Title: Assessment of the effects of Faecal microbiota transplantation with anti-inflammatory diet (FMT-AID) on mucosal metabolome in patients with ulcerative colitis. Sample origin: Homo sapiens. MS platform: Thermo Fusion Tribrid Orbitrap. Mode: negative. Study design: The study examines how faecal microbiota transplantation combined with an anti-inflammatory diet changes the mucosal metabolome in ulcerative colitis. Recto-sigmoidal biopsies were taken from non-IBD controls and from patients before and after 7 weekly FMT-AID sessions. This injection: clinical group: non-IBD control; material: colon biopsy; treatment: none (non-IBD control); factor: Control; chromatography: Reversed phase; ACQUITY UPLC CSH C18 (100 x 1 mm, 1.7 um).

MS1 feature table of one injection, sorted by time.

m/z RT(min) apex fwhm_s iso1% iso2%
404.0524 3.95 1.9e4 12 - -
465.0195 3.95 1.7e4 12 - -
673.1982 3.98 2.9e5 7 - -
588.0673 3.98 1.4e5 7 34 -
598.1516 3.98 1.4e5 7 - -
366.9993 3.98 1.4e5 11 - -
385.0103 3.98 1.4e5 11 - -
182.0461 3.98 1.4e5 7 - -
633.1338 3.98 1.3e5 9 - -
635.0813 3.98 1.2e5 7 - -
357.1059 3.98 1.1e5 11 - -
313.0797 3.98 7.6e4 11 - -
365.0419 3.98 7.3e4 11 19 -
615.1220 3.98 7.2e4 11 27 -
317.0997 3.98 5.9e4 16 - -
630.1329 3.98 5.6e4 14 - -
66.7682 3.98 4.9e4 12 - -
343.0901 3.98 4.9e4 7 - -
66.7688 3.98 4.7e4 11 - -
594.1389 3.98 3.9e4 7 - -
619.1084 3.98 3.8e4 7 - -
381.0546 3.98 2.8e4 14 - -
267.0657 4.01 3.0e5 11 16 -
267.0810 4.01 2.1e5 12 - -
611.1830 4.01 1.9e5 5 - -
818.2486 4.01 1.7e5 7 - -
268.0712 4.01 1.5e5 12 - -
613.1625 4.01 1.0e5 5 - -
588.1399 4.01 9.9e4 5 - -
283.0821 4.01 9.5e4 9 - -
150.0421 4.01 7.1e4 5 - -
267.0609 4.01 6.6e4 9 - -
282.0939 4.01 5.8e4 7 - -
591.1108 4.01 3.4e4 11 - -
173.4680 4.01 3.0e4 32 - -
399.0258 4.01 2.2e4 7 - -
318.0615 4.04 2.6e5 9 8 -
572.1482 4.04 2.1e5 9 16 -
345.0805 4.04 1.3e5 9 - -
380.0616 4.04 9.2e4 9 - -
